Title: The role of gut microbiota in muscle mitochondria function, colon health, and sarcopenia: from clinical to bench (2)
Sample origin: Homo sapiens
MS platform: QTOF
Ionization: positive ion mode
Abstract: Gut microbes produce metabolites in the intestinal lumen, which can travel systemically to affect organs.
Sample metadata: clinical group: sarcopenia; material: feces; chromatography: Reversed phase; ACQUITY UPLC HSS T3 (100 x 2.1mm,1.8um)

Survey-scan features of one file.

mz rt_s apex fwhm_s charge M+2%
332.182 138 3.7e2 7 - -
197.117 138 3.5e2 5 - -
304.175 139 1.3e3 5 - -
192.069 139 6.0e2 3 - -
253.128 139 5.9e2 2 - -
79.055 139 4.1e2 4 - -
93.070 139 3.2e2 5 - -
74.932 139 2.8e2 4 - -
107.967 139 2.3e2 4 - -
197.068 139 1.0e3 2 - -
194.118 139 5.1e2 2 - -
182.049 140 6.3e2 2 - -
318.166 140 4.8e2 4 - -
174.058 140 3.1e2 2 - -
158.020 140 2.8e2 6 - -
94.041 140 5.9e2 9 - -
265.155 141 7.3e2 3 - -
289.152 141 4.9e2 3 - -
179.070 141 4.2e2 15 - -
209.122 141 7.8e2 4 - -
314.160 141 7.3e2 4 - -
150.085 141 5.2e2 3 - -
390.185 141 4.5e2 2 - -
163.117 141 4.2e2 3 - -
191.089 142 1.1e3 4 - -
266.162 142 5.4e2 5 - -
230.043 142 3.6e2 2 - -
135.097 142 3.2e2 2 - -
245.150 142 1.2e3 4 - -
295.128 142 1.0e3 4 - -
130.065 143 9.1e2 5 - -
144.081 143 7.2e2 3 - -
132.081 143 7.1e2 3 - -
143.073 143 3.8e2 2 - -
303.064 143 3.8e2 2 - -
91.015 143 3.1e2 2 - -
200.023 143 2.9e2 11 - -
256.175 143 1.2e3 3 - -
159.092 143 1.1e3 3 - -
277.106 143 1.1e3 2 - -
286.107 143 8.8e2 4 - -
146.117 143 6.2e2 8 - -
227.080 143 6.1e2 2 - -
425.191 143 4.3e2 3 - -
158.083 143 3.9e2 3 - -
251.020 144 4.8e2 3 - -
332.181 144 4.3e2 2 - -
449.231 144 3.9e2 2 - -
182.081 144 3.5e2 3 - -
111.984 144 3.2e2 2 - -
221.090 144 1.0e3 3 - -
164.071 144 3.9e2 3 - -
449.311 144 3.8e2 2 - -
141.066 146 7.0e2 4 - -
118.066 146 6.6e2 6 - -
281.112 146 6.6e2 4 - -
119.073 146 6.6e2 2 - -
127.039 146 6.2e2 2 - -
85.029 146 4.0e2 51 - -
327.047 146 4.0e2 2 - -
298.015 146 3.6e2 2 - -
74.932 146 3.1e2 5 - -
279.207 147 7.3e2 2 - -
213.043 147 5.8e2 2 - -
141.006 147 4.2e2 24 - -
120.080 147 3.6e2 5 - -
271.081 147 1.0e3 3 - -
293.063 147 6.7e2 2 - -
202.108 147 5.1e2 2 - -
336.227 147 3.4e2 3 - -
182.092 148 1.1e3 2 - -
261.144 148 9.9e2 3 - -
225.074 148 3.2e2 6 - -
126.066 148 1.0e3 3 - -
344.206 148 4.6e2 2 - -
107.967 148 3.5e2 19 - -
181.072 149 9.4e2 3 - -
155.070 149 5.1e2 25 - -
78.023 149 3.0e2 5 - -
187.180 150 6.0e2 2 - -
139.123 150 4.4e2 2 - -
381.212 150 4.0e2 2 - -
111.080 150 3.3e2 4 - -
316.175 150 1.1e3 4 - -
295.165 150 6.4e2 5 - -
199.095 150 5.7e2 55 - -
325.125 150 5.7e2 3 - -
85.065 150 3.7e2 6 - -
262.981 150 3.6e2 7 - -
281.185 150 3.5e2 2 - -
259.079 150 3.2e2 2 - -
125.060 150 2.9e2 9 - -
397.169 151 7.9e2 3 - -
301.085 151 5.6e2 2 - -
241.106 151 4.6e2 49 - -
375.186 151 4.4e2 2 - -
195.064 151 4.2e2 12 - -
81.070 151 1.1e3 5 - -
101.080 151 4.7e2 5 - -
338.968 151 3.6e2 9 - -
127.075 152 1.0e3 6 - -
174.113 152 8.1e2 3 - -
118.086 152 4.1e2 12 - -
126.999 152 4.0e2 8 - -
107.049 152 3.1e2 10 - -
115.956 152 2.7e2 6 - -
196.095 152 7.9e2 3 - -
449.312 152 5.7e2 2 - -
142.087 152 4.3e2 3 - -
262.986 153 8.5e2 5 - -
197.080 153 7.6e2 18 - -
263.142 153 6.6e2 4 - -
481.164 153 5.2e2 2 - -
91.015 153 4.0e2 4 - -
450.175 153 7.2e2 7 - -
244.155 153 6.7e2 3 - -
183.101 153 6.0e2 27 - -
181.086 153 5.6e2 47 - -
264.159 153 5.3e2 3 - -
190.050 154 8.7e2 5 - -
228.123 154 7.1e2 4 - -
314.207 154 4.1e2 3 - -
225.148 154 7.4e2 2 - -
251.089 154 6.7e2 12 - -
120.081 154 6.2e2 8 - -
215.091 154 2.9e2 3 - -
211.095 155 1.1e3 45 - -
281.149 156 7.0e2 3 - -
326.037 156 4.6e2 2 - -
56.966 156 3.4e2 5 - -
107.086 156 2.9e2 7 - -
70.065 156 2.8e2 6 - -
366.238 156 9.2e2 4 - -
251.020 156 4.6e2 4 - -
190.123 157 7.5e2 3 - -
158.118 157 7.4e2 2 - -
314.181 157 6.1e2 2 - -
214.108 157 5.0e2 3 - -
69.516 157 3.1e2 7 - -
111.081 158 2.6e2 3 - -
259.939 159 3.4e2 6 - -
143.019 159 3.1e2 6 - -
295.126 159 5.6e2 3 - -
338.967 159 3.5e2 17 - -
71.050 159 2.9e2 3 - -
277.155 160 4.2e2 2 - -
237.121 160 7.3e2 3 - -
126.022 160 4.0e2 39 - -
200.022 160 3.3e2 9 - -
191.118 161 9.3e2 3 - -
174.092 161 4.7e2 3 - -
235.095 161 3.6e2 6 - -
326.160 161 8.9e2 3 - -
91.015 161 3.2e2 11 - -
316.175 162 1.2e3 4 - -
153.091 162 1.2e3 54 - -
195.101 162 9.6e2 31 - -
209.079 162 7.9e2 36 - -
136.075 162 4.7e2 9 - -
295.116 162 4.3e2 2 - -
482.257 162 8.0e2 3 - -
56.966 162 2.7e2 7 - -
319.127 163 1.1e3 4 - -
223.141 163 9.9e2 3 - -
376.666 163 3.9e2 2 - -
84.081 163 3.3e2 5 - -
128.107 163 3.1e2 2 - -
107.049 163 2.9e2 5 - -
145.134 163 6.9e2 4 - -
155.107 163 5.2e2 52 - -
714.376 163 3.6e2 2 - -
115.956 163 2.6e2 4 - -
395.217 164 7.9e2 3 - -
107.086 164 3.3e2 7 - -
254.139 164 3.3e2 2 - -
151.075 164 9.3e2 48 - -
146.060 164 8.9e2 3 - -
104.993 164 7.5e2 63 - -
169.086 165 1.2e3 45 - -
218.081 165 6.6e2 4 - -
260.103 165 6.1e2 3 - -
153.055 165 3.1e2 3 - -
83.050 165 2.8e2 2 - -
323.208 166 1.2e3 3 - -
210.113 166 5.9e2 2 - -
120.081 166 5.7e2 5 - -
334.212 166 5.6e2 3 - -
188.073 166 5.3e2 2 - -
180.102 166 4.2e2 3 - -
112.954 166 2.9e2 2 - -
156.978 166 2.2e2 4 - -
268.118 166 7.4e2 3 - -
118.086 166 3.8e2 13 - -
86.061 166 3.4e2 2 - -
332.218 166 3.3e2 7 - -
177.054 167 4.8e2 2 - -
281.146 167 4.3e2 2 - -
74.932 167 3.4e2 21 - -
209.154 167 1.3e3 3 - -
367.150 167 8.7e2 4 - -
259.165 167 6.9e2 2 - -
302.207 168 5.1e2 6 - -
136.922 168 3.5e2 43 - -
77.039 168 3.3e2 5 - -
345.213 168 1.1e3 3 - -
143.072 168 5.5e2 3 - -
201.069 169 6.9e2 3 - -
136.062 169 6.4e2 5 - -
91.055 169 5.8e2 23 - -
117.070 169 4.2e2 3 - -
379.135 169 3.9e2 2 - -
143.020 169 2.8e2 3 - -
442.197 169 6.9e2 3 - -
132.081 169 2.7e2 3 - -
208.060 170 4.0e2 2 - -
256.190 170 6.1e2 5 - -
87.044 170 4.9e2 28 - -
214.110 170 3.6e2 8 - -
107.967 170 3.1e2 6 - -
126.999 170 2.8e2 8 - -
295.115 171 1.1e3 4 - -
293.149 171 9.7e2 4 - -
323.159 171 7.0e2 6 - -
317.147 171 6.0e2 2 - -
314.175 171 5.5e2 3 - -
315.132 171 4.8e2 8 - -
131.118 171 3.7e2 5 - -
116.071 171 2.8e2 2 - -
165.131 171 2.6e2 3 - -
363.162 171 6.4e2 3 - -
358.206 171 5.0e2 2 - -
221.165 172 8.5e2 3 - -
249.073 172 4.1e2 2 - -
244.118 173 5.7e2 2 - -
307.176 173 4.7e2 3 - -
365.156 173 1.0e3 2 - -
218.139 173 4.2e2 2 - -
447.220 174 1.2e3 8 1 -
506.191 174 7.8e2 3 - -
174.964 174 2.8e2 3 - -
197.117 174 8.3e2 44 - -
124.076 174 5.7e2 3 - -
227.060 174 5.0e2 2 - -
155.070 174 3.7e2 25 - -
283.115 174 3.6e2 10 - -
259.939 174 3.3e2 11 - -
215.087 175 2.7e2 5 - -
84.081 175 2.5e2 4 - -
160.076 175 5.4e2 3 - -
256.116 175 5.0e2 2 - -
354.173 175 4.2e2 6 - -
176.989 175 3.2e2 6 - -
234.133 176 1.0e3 3 - -
84.045 176 4.8e2 2 - -
217.098 176 4.2e2 2 - -
71.049 176 3.7e2 5 - -
125.060 176 3.4e2 18 - -
331.165 176 9.6e2 4 - -
340.175 176 6.4e2 3 - -
207.148 176 3.9e2 3 - -
310.166 176 3.7e2 2 - -
263.139 177 8.9e2 7 - -
305.150 177 7.5e2 3 - -
246.008 177 1.3e3 3 - -
320.993 177 3.9e2 2 - -
114.502 178 5.5e2 3 - -
238.108 178 5.4e2 2 - -
166.087 178 3.7e2 5 - -
297.131 178 3.2e2 5 - -
77.039 178 3.2e2 3 - -
346.196 178 2.9e2 5 - -
312.218 178 4.3e2 2 - -
158.979 178 4.0e2 2 - -
83.050 178 3.5e2 19 - -
146.117 178 3.2e2 10 - -
271.115 178 3.1e2 8 - -
203.140 179 5.6e2 2 - -
169.049 179 5.3e2 2 - -
225.074 179 4.8e2 2 - -
332.171 179 1.2e3 3 - -
359.228 180 1.0e3 3 - -
156.101 180 9.8e2 3 - -
90.056 180 5.1e2 3 - -
273.181 180 6.0e2 3 - -
179.107 180 3.3e2 5 - -
145.169 181 3.3e2 5 - -
95.086 182 9.1e2 11 - -
393.165 182 5.4e2 4 - -
146.060 182 3.6e2 5 - -
56.966 182 3.5e2 4 - -
213.114 182 8.9e2 25 - -
179.054 182 3.9e2 2 - -
229.062 183 1.1e3 3 - -
207.078 183 8.0e2 3 - -
113.986 183 6.5e2 3 - -
264.070 183 6.5e2 3 - -
346.197 183 6.2e2 3 - -
283.065 183 5.8e2 3 - -
217.155 183 4.5e2 2 - -
251.090 183 6.7e2 12 - -
402.233 183 3.6e2 2 - -
226.112 183 3.6e2 4 - -
373.243 183 3.4e2 2 - -
107.967 184 3.3e2 12 - -
165.131 184 2.8e2 3 - -
229.098 184 9.1e2 4 - -
339.167 184 6.9e2 4 - -
371.227 185 9.3e2 3 - -
409.183 185 7.9e2 3 - -
214.086 185 4.8e2 2 - -
194.153 185 4.8e2 3 - -
113.060 185 6.6e2 29 - -
247.165 185 4.7e2 3 - -
167.070 185 2.7e2 5 - -
107.086 186 4.6e2 27 - -
272.048 186 3.5e2 2 - -
215.090 186 3.0e2 6 - -
120.081 186 6.9e2 3 - -
235.095 186 4.4e2 32 - -
260.185 186 4.2e2 3 - -
135.081 186 3.4e2 20 - -
295.153 186 3.1e2 7 - -
297.131 186 3.0e2 4 - -
229.144 186 3.0e2 4 - -
191.002 187 1.2e3 3 - -
165.091 187 1.1e3 14 - -
197.019 187 7.4e2 4 - -
344.185 187 7.3e2 3 - -
109.064 187 7.2e2 28 - -
141.091 187 7.1e2 46 - -
330.238 187 6.9e2 4 - -
193.084 187 6.9e2 48 - -
258.134 187 6.5e2 3 - -
237.110 187 6.2e2 33 - -
255.122 187 6.2e2 46 - -
226.110 187 4.7e2 8 - -
269.099 187 4.3e2 21 - -
199.095 187 3.8e2 10 - -
346.188 187 3.5e2 3 - -
165.130 187 3.2e2 5 - -
308.131 187 3.0e2 3 - -
249.043 187 2.7e2 2 - -
232.028 187 1.3e3 3 - -
253.105 187 1.0e3 41 - -
221.997 187 9.8e2 3 - -
107.049 187 8.3e2 5 - -
171.101 187 7.9e2 20 - -
309.131 187 7.2e2 13 - -
249.111 187 5.8e2 14 - -
93.070 187 5.6e2 25 - -
111.044 187 5.0e2 53 - -
227.089 187 4.4e2 2 - -
67.054 187 4.3e2 6 - -
281.099 187 4.2e2 4 - -
85.065 187 4.2e2 27 - -
271.115 187 4.1e2 5 - -
307.115 187 3.9e2 14 - -
327.177 187 3.7e2 4 - -
71.049 187 3.7e2 15 - -
125.060 187 2.9e2 5 - -
137.096 188 5.8e2 13 - -
311.147 188 4.5e2 22 - -
149.096 188 4.4e2 23 - -
99.044 188 9.9e2 50 - -
123.081 188 5.4e2 24 - -
239.089 188 4.4e2 55 - -
111.080 189 5.1e2 36 - -
244.097 190 9.1e2 3 - -
95.049 190 8.7e2 56 - -
169.122 190 6.4e2 16 - -
377.145 190 4.6e2 2 - -
302.196 190 2.8e2 2 - -
215.126 190 7.7e2 12 - -
97.065 190 5.3e2 54 - -
302.152 191 5.4e2 7 - -
86.061 191 9.2e2 3 - -
274.105 191 7.5e2 3 - -
266.175 191 6.1e2 3 - -
151.112 191 2.9e2 8 - -
381.165 192 6.5e2 3 - -
387.155 192 5.0e2 4 - -
107.967 192 4.2e2 6 - -
141.005 192 2.8e2 4 - -
309.180 193 4.6e2 2 - -
126.999 193 2.9e2 3 - -
340.259 193 6.7e2 5 - -
260.149 193 3.0e2 5 - -
262.119 193 3.0e2 2 - -
267.161 193 2.7e2 3 - -
289.939 193 2.7e2 5 - -
279.169 194 1.1e3 4 - -
223.133 194 3.7e2 7 - -
239.127 194 4.9e2 36 - -
191.107 194 4.6e2 19 - -
133.101 194 3.6e2 4 - -
226.114 194 2.9e2 3 - -
309.168 195 6.2e2 2 - -
453.211 195 5.6e2 2 - -
253.143 195 5.6e2 20 - -
415.253 195 5.5e2 2 - -
